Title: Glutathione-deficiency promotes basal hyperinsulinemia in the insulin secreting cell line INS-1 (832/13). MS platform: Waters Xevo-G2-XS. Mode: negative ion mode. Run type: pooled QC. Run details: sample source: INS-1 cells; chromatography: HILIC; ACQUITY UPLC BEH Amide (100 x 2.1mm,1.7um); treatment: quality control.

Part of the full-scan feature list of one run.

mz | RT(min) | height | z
107.035 | 2.51 | 2.9e4 | 1
762.513 | 2.51 | 1.0e4 | -
209.044 | 2.52 | 1.6e4 | -
787.595 | 2.52 | 1.3e4 | -
156.028 | 2.52 | 7.1e3 | -
200.055 | 2.52 | 6.1e3 | -
194.048 | 2.53 | 9.3e3 | -
243.061 | 2.53 | 8.3e4 | 1
252.091 | 2.53 | 3.4e4 | -
251.088 | 2.53 | 1.5e4 | -
111.018 | 2.53 | 1.1e4 | -
834.604 | 2.53 | 9.1e3 | 1
325.065 | 2.53 | 8.8e3 | -
555.270 | 2.53 | 6.9e3 | -
759.566 | 2.54 | 4.8e4 | -
761.578 | 2.54 | 2.4e4 | -
642.484 | 2.54 | 1.5e4 | -
841.573 | 2.54 | 7.2e3 | -
747.562 | 2.55 | 2.1e4 | -
248.973 | 2.55 | 2.0e4 | -
746.552 | 2.55 | 1.7e4 | -
616.468 | 2.55 | 1.6e4 | 1
640.471 | 2.55 | 1.4e4 | 1
236.989 | 2.55 | 9.9e3 | -
699.542 | 2.55 | 9.4e3 | -
552.366 | 2.55 | 6.9e3 | 1
614.454 | 2.56 | 3.7e4 | 1
760.568 | 2.56 | 1.9e4 | -
566.381 | 2.56 | 8.5e3 | 1
643.486 | 2.56 | 6.2e3 | 1
934.582 | 2.57 | 1.9e4 | 1
733.550 | 2.57 | 9.9e3 | 1
719.527 | 2.57 | 6.2e3 | -
137.986 | 2.57 | 2.7e4 | -
936.594 | 2.57 | 1.5e4 | -
886.567 | 2.57 | 6.4e3 | -
938.601 | 2.57 | 6.3e3 | 1
492.344 | 2.58 | 6.0e4 | 1
279.036 | 2.58 | 2.2e4 | 1
509.286 | 2.58 | 1.7e4 | 1
255.088 | 2.58 | 7.6e3 | -
139.063 | 2.58 | 1.7e4 | -
288.066 | 2.58 | 9.7e3 | -
258.922 | 2.58 | 7.4e3 | -
908.565 | 2.59 | 3.1e4 | -
912.591 | 2.59 | 1.5e4 | 1
288.070 | 2.59 | 9.7e3 | -
112.050 | 2.59 | 6.7e3 | -
713.560 | 2.60 | 2.6e4 | 1
227.090 | 2.60 | 3.5e4 | 1
763.549 | 2.60 | 1.6e4 | -
937.598 | 2.60 | 7.0e3 | -
968.538 | 2.60 | 6.9e3 | 1
268.799 | 2.61 | 8.9e3 | -
687.542 | 2.61 | 7.6e4 | 1
659.511 | 2.61 | 3.2e4 | 1
709.503 | 2.61 | 2.1e4 | 1
542.334 | 2.61 | 1.4e4 | 1
765.543 | 2.61 | 9.8e3 | -
673.526 | 2.61 | 9.7e3 | 1
793.540 | 2.61 | 8.0e3 | -
248.579 | 2.61 | 7.9e3 | -
984.530 | 2.61 | 6.3e3 | 1
986.545 | 2.61 | 6.2e3 | -
794.547 | 2.62 | 3.5e4 | 1
767.529 | 2.62 | 1.4e4 | -
657.496 | 2.62 | 8.6e3 | 1
735.520 | 2.62 | 9.3e4 | 1
737.528 | 2.62 | 7.4e4 | 1
134.893 | 2.62 | 1.7e4 | -
490.328 | 2.62 | 1.4e4 | 1
816.544 | 2.62 | 1.3e4 | 1
519.147 | 2.62 | 8.9e3 | 1
478.328 | 2.62 | 8.6e3 | 1
418.307 | 2.62 | 6.8e3 | -
497.165 | 2.63 | 3.9e4 | 1
820.560 | 2.63 | 1.6e4 | 1
816.533 | 2.63 | 1.1e4 | 1
540.321 | 2.63 | 7.3e3 | 1
119.042 | 2.63 | 6.9e3 | -
723.513 | 2.63 | 1.0e4 | 1
249.125 | 2.63 | 9.8e3 | -
842.544 | 2.63 | 7.7e3 | -
514.304 | 2.64 | 2.6e4 | 1
140.046 | 2.64 | 1.4e4 | -
597.287 | 2.64 | 9.5e3 | -
950.576 | 2.64 | 4.5e4 | 1
313.237 | 2.64 | 1.6e4 | 1
159.844 | 2.64 | 1.4e4 | -
161.841 | 2.64 | 1.4e4 | -
309.088 | 2.64 | 1.2e4 | -
314.095 | 2.65 | 9.3e4 | 1
952.592 | 2.65 | 4.2e4 | 1
302.380 | 2.65 | 8.4e3 | -
178.840 | 2.65 | 7.4e3 | -
411.320 | 2.65 | 6.1e3 | -
313.091 | 2.66 | 5.9e4 | -
310.091 | 2.66 | 4.4e4 | -
166.017 | 2.66 | 2.2e4 | -
541.171 | 2.66 | 1.2e4 | 1
